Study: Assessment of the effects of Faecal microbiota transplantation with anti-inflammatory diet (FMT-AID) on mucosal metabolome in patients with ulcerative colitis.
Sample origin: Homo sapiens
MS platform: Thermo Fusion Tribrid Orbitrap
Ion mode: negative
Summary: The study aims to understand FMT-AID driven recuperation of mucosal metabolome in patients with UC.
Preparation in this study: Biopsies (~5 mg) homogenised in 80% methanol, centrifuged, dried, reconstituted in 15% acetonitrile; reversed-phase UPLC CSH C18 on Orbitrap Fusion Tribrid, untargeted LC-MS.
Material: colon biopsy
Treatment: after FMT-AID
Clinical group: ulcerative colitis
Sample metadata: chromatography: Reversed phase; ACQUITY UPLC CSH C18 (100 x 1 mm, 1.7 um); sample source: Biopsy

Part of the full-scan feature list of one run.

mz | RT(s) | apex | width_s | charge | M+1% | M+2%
115.9226 | 570 | 4.3e4 | 28 | - | - | -
130.9456 | 570 | 4.3e4 | 9 | - | - | -
472.2230 | 570 | 4.2e4 | 7 | - | - | -
450.2629 | 570 | 4.1e4 | 9 | - | - | -
504.3089 | 570 | 3.1e4 | 7 | - | - | -
100.9349 | 570 | 3.0e4 | 19 | - | - | -
509.3005 | 570 | 2.9e4 | 7 | - | - | -
812.4953 | 570 | 2.8e4 | 7 | - | - | -
459.2624 | 570 | 2.4e4 | 14 | - | - | -
273.1711 | 570 | 1.9e4 | 38 | - | - | -
207.1392 | 572 | 1.7e5 | 9 | - | - | -
504.2032 | 572 | 1.3e5 | 12 | 1 | 31 | -
315.1818 | 572 | 1.0e5 | 7 | - | - | -
215.1654 | 572 | 8.2e4 | 7 | - | - | -
420.2826 | 572 | 5.3e4 | 7 | - | - | -
331.1919 | 572 | 4.0e4 | 12 | - | - | -
825.5521 | 572 | 1.8e4 | 16 | - | - | -
333.1355 | 572 | 1.4e4 | 38 | - | - | -
684.4249 | 574 | 8.5e4 | 7 | - | - | -
257.0768 | 574 | 8.4e4 | 7 | - | - | -
283.1920 | 574 | 4.4e4 | 53 | - | - | -
163.0764 | 574 | 2.6e4 | 12 | - | - | -
343.0731 | 576 | 1.9e5 | 55 | 1 | 21 | -
356.1721 | 576 | 1.7e5 | 5 | - | - | -
393.1021 | 576 | 1.5e5 | 9 | - | - | -
377.1590 | 576 | 1.5e5 | 7 | - | - | -
378.1543 | 576 | 1.4e5 | 7 | - | - | -
195.1391 | 576 | 1.3e5 | 5 | - | - | -
397.2604 | 576 | 1.2e5 | 16 | 1 | 26 | -
506.3261 | 576 | 8.5e4 | 18 | 1 | 27 | -
254.1766 | 576 | 5.5e4 | 7 | - | - | -
209.1548 | 576 | 5.3e4 | 9 | - | - | -
355.1770 | 576 | 5.3e4 | 7 | - | - | -
508.3422 | 576 | 3.3e4 | 20 | - | - | -
299.1870 | 576 | 2.5e4 | 23 | - | - | -
210.0773 | 578 | 2.3e5 | 7 | - | - | -
636.3511 | 578 | 1.8e5 | 16 | 1 | 31 | -
448.3079 | 578 | 1.5e5 | 9 | 1 | 27 | -
558.3346 | 578 | 1.3e5 | 16 | 1 | 27 | 30
401.1954 | 578 | 9.2e4 | 7 | - | - | -
173.4686 | 578 | 6.0e4 | 21 | - | - | -
377.2342 | 578 | 5.9e4 | 12 | - | - | -
337.1665 | 578 | 3.2e4 | 18 | - | - | -
640.2940 | 578 | 2.9e4 | 12 | - | - | -
287.1871 | 578 | 2.7e4 | 30 | - | - | -
353.2007 | 578 | 2.6e4 | 16 | - | - | -
464.3154 | 578 | 2.4e4 | 54 | - | - | -
528.2647 | 578 | 2.0e4 | 103 | - | - | -
626.3222 | 578 | 1.4e4 | 9 | - | - | -
315.1970 | 579 | 1.8e5 | 9 | - | - | -
325.2019 | 579 | 1.6e5 | 7 | - | - | -
280.0831 | 579 | 1.1e5 | 7 | - | - | -
233.1186 | 579 | 7.7e4 | 7 | - | - | -
329.1976 | 579 | 3.7e4 | 23 | - | - | -
279.1608 | 579 | 3.3e4 | 18 | - | - | -
704.3387 | 579 | 2.4e4 | 12 | - | - | -
339.1821 | 579 | 2.1e4 | 9 | - | - | -
437.2678 | 579 | 1.7e4 | 18 | - | - | -
399.2033 | 581 | 2.3e5 | 9 | - | - | -
702.4870 | 581 | 6.9e4 | 14 | 1 | 47 | -
307.1921 | 581 | 5.5e4 | 5 | - | - | -
750.5315 | 581 | 4.2e4 | 51 | 1 | 46 | -
654.3098 | 581 | 3.9e4 | 14 | - | - | -
269.1400 | 581 | 3.8e4 | 28 | - | - | -
585.3537 | 581 | 3.7e4 | 14 | - | - | -
534.3577 | 581 | 3.2e4 | 28 | - | - | -
415.2264 | 581 | 3.2e4 | 143 | - | - | -
518.2877 | 581 | 2.8e4 | 12 | - | - | -
217.1447 | 581 | 2.3e4 | 11 | - | - | -
568.3368 | 581 | 2.2e4 | 9 | - | - | -
395.2215 | 583 | 2.0e5 | 11 | 1 | 25 | -
255.1218 | 583 | 1.7e5 | 9 | - | - | -
345.2289 | 583 | 1.4e5 | 7 | - | - | -
283.2437 | 583 | 1.2e5 | 16 | 1 | 23 | -
224.0930 | 583 | 1.2e5 | 5 | - | - | -
393.2291 | 583 | 1.1e5 | 11 | - | - | -
427.1594 | 583 | 1.0e5 | 14 | 1 | 17 | -
411.2762 | 583 | 8.5e4 | 11 | - | - | -
397.1876 | 583 | 6.9e4 | 9 | - | - | -
255.1606 | 583 | 6.0e4 | 11 | - | - | -
141.1285 | 583 | 3.5e4 | 7 | - | - | -
343.2285 | 583 | 3.2e4 | 9 | - | - | -
363.2106 | 583 | 2.7e4 | 14 | - | - | -
463.2089 | 583 | 2.7e4 | 9 | - | - | -
853.5822 | 583 | 2.1e4 | 16 | - | - | -
159.1027 | 583 | 2.1e4 | 16 | - | - | -
774.5314 | 583 | 1.9e4 | 14 | - | - | -
831.5985 | 583 | 1.9e4 | 11 | - | - | -
225.1498 | 583 | 1.8e4 | 14 | - | - | -
165.0557 | 583 | 1.8e4 | 27 | - | - | -
134.9217 | 583 | 1.6e4 | 89 | - | - | -
323.1875 | 583 | 1.6e4 | 7 | - | - | -
566.3477 | 583 | 1.5e4 | 11 | - | - | -
355.1959 | 583 | 1.5e4 | 14 | - | - | -
229.1812 | 585 | 7.8e4 | 11 | - | - | -
678.4873 | 585 | 6.1e4 | 21 | - | - | -
236.0931 | 585 | 4.8e4 | 7 | - | - | -
235.1342 | 585 | 4.7e4 | 16 | - | - | -
357.2655 | 585 | 4.1e4 | 16 | - | - | -
259.1920 | 585 | 3.6e4 | 16 | - | - | -
247.1707 | 585 | 3.5e4 | 14 | - | - | -
295.1558 | 585 | 3.2e4 | 12 | - | - | -
425.3035 | 585 | 2.7e4 | 7 | - | - | -
480.3310 | 586 | 8.3e4 | 9 | - | - | -
525.2833 | 586 | 2.8e4 | 11 | - | - | -
249.1501 | 588 | 2.1e5 | 5 | - | - | -
565.2885 | 588 | 3.0e4 | 12 | - | - | -
273.2078 | 588 | 2.5e4 | 27 | - | - | -
182.0460 | 588 | 1.7e4 | 9 | - | - | -
303.2218 | 590 | 1.4e5 | 11 | 1 | 11 | -
213.1499 | 590 | 8.7e4 | 9 | - | - | -
616.2862 | 590 | 6.2e4 | 18 | 1 | 32 | -
120.0774 | 590 | 3.4e4 | 14 | - | - | -
679.4910 | 590 | 3.1e4 | 18 | - | - | -
543.3075 | 590 | 2.3e4 | 9 | - | - | -
792.4886 | 590 | 2.2e4 | 11 | - | - | -
417.2144 | 590 | 2.1e4 | 14 | - | - | -
488.3157 | 592 | 1.8e5 | 16 | 1 | 24 | -
303.2458 | 592 | 1.4e5 | 9 | 1 | 16 | -
480.3319 | 592 | 1.1e5 | 9 | 1 | 26 | -
451.1647 | 592 | 7.7e4 | 14 | - | - | -
480.2947 | 592 | 7.3e4 | 16 | - | - | -
538.2697 | 592 | 6.9e4 | 16 | 1 | 26 | 35
300.1249 | 592 | 3.7e4 | 41 | - | - | -
401.1646 | 592 | 3.4e4 | 12 | - | - | -
448.1569 | 592 | 3.4e4 | 16 | - | - | -
359.2232 | 592 | 3.3e4 | 20 | - | - | -
631.4753 | 592 | 2.9e4 | 9 | - | - | -
94.1589 | 592 | 2.7e4 | 7 | - | - | -
100.9350 | 592 | 2.4e4 | 50 | - | - | -
120.0788 | 592 | 2.2e4 | 11 | - | - | -
130.9472 | 592 | 2.0e4 | 39 | - | - | -
806.5042 | 592 | 1.8e4 | 14 | - | - | -
544.2681 | 592 | 1.5e4 | 11 | - | - | -
319.2285 | 594 | 2.2e5 | 16 | 1 | 18 | -
560.2217 | 594 | 2.0e5 | 5 | - | - | -
533.2026 | 594 | 1.8e5 | 7 | - | - | -
597.1515 | 594 | 1.8e5 | 5 | - | - | -
565.2137 | 594 | 1.4e5 | 7 | - | - | -
257.1763 | 594 | 1.4e5 | 9 | - | - | -
311.1859 | 594 | 1.1e5 | 7 | - | - | -
334.2109 | 594 | 6.5e4 | 7 | - | - | -
349.2392 | 594 | 5.8e4 | 12 | - | - | -
351.1820 | 594 | 5.8e4 | 12 | - | - | -
490.1678 | 594 | 4.9e4 | 14 | - | - | -
193.9918 | 594 | 4.4e4 | 100 | - | - | -
259.2436 | 594 | 4.3e4 | 16 | - | - | -
75.8081 | 594 | 4.3e4 | 16 | - | - | -
432.1619 | 594 | 3.3e4 | 21 | - | - | -
75.8088 | 594 | 3.1e4 | 12 | - | - | -
281.1764 | 594 | 2.3e4 | 34 | - | - | -
168.0302 | 594 | 1.8e4 | 155 | - | - | -
607.4749 | 595 | 2.2e5 | 12 | 1 | 39 | -
303.2439 | 595 | 1.7e5 | 14 | 1 | 14 | -
303.2235 | 595 | 1.6e5 | 14 | 1 | 27 | -
439.2089 | 595 | 1.6e5 | 16 | 1 | 21 | -
313.0790 | 595 | 1.4e5 | 7 | - | - | -
464.3030 | 595 | 8.4e4 | 9 | 1 | 41 | -
339.2100 | 595 | 8.1e4 | 14 | 1 | 27 | 63
629.4571 | 595 | 5.1e4 | 12 | - | - | -
690.3980 | 595 | 4.0e4 | 11 | - | - | -
399.2219 | 595 | 3.8e4 | 12 | - | - | -
422.1335 | 595 | 3.4e4 | 12 | - | - | -
389.0692 | 595 | 2.9e4 | 9 | - | - | -
388.2116 | 595 | 2.7e4 | 11 | - | - | -
245.1761 | 595 | 2.6e4 | 27 | - | - | -
453.1604 | 595 | 2.5e4 | 14 | - | - | -
257.1400 | 595 | 2.3e4 | 27 | - | - | -
471.2432 | 597 | 1.2e5 | 73 | 1 | 29 | -
241.1449 | 597 | 7.4e4 | 14 | - | - | -
343.2133 | 597 | 4.8e4 | 13 | - | - | -
311.1585 | 597 | 2.8e4 | 137 | - | - | -
269.1762 | 597 | 2.7e4 | 30 | - | - | -
315.2180 | 597 | 2.4e4 | 25 | - | - | -
301.2392 | 597 | 1.8e4 | 27 | - | - | -
333.1358 | 597 | 1.6e4 | 27 | - | - | -
334.0916 | 599 | 1.3e5 | 7 | - | - | -
361.2402 | 599 | 7.3e4 | 13 | - | - | -
299.2598 | 599 | 6.4e4 | 16 | - | - | -
485.2554 | 599 | 5.0e4 | 7 | - | - | -
282.0986 | 599 | 4.1e4 | 14 | - | - | -
238.0724 | 599 | 3.2e4 | 11 | - | - | -
253.1813 | 599 | 3.0e4 | 13 | - | - | -
103.0400 | 599 | 1.4e4 | 45 | - | - | -
127.0149 | 599 | 1.4e4 | 50 | - | - | -
339.1675 | 601 | 2.0e5 | 5 | - | - | -
293.1617 | 601 | 1.6e5 | 5 | - | - | -
201.1497 | 601 | 1.3e5 | 11 | - | - | -
287.2234 | 601 | 7.1e4 | 34 | - | - | -
840.7477 | 601 | 6.2e4 | 13 | 1 | 58 | -
309.2078 | 601 | 5.3e4 | 20 | - | - | -
341.2339 | 601 | 4.2e4 | 20 | - | - | -
520.3785 | 601 | 4.2e4 | 35 | - | - | -
199.0977 | 601 | 3.1e4 | 20 | - | - | -
314.1683 | 601 | 3.0e4 | 137 | - | - | -
173.1183 | 601 | 2.8e4 | 27 | - | - | -
231.1758 | 601 | 2.0e4 | 12 | - | - | -
197.1185 | 601 | 1.5e4 | 13 | - | - | -
215.1655 | 603 | 1.6e5 | 9 | - | - | -
509.2895 | 603 | 1.0e5 | 143 | - | - | -
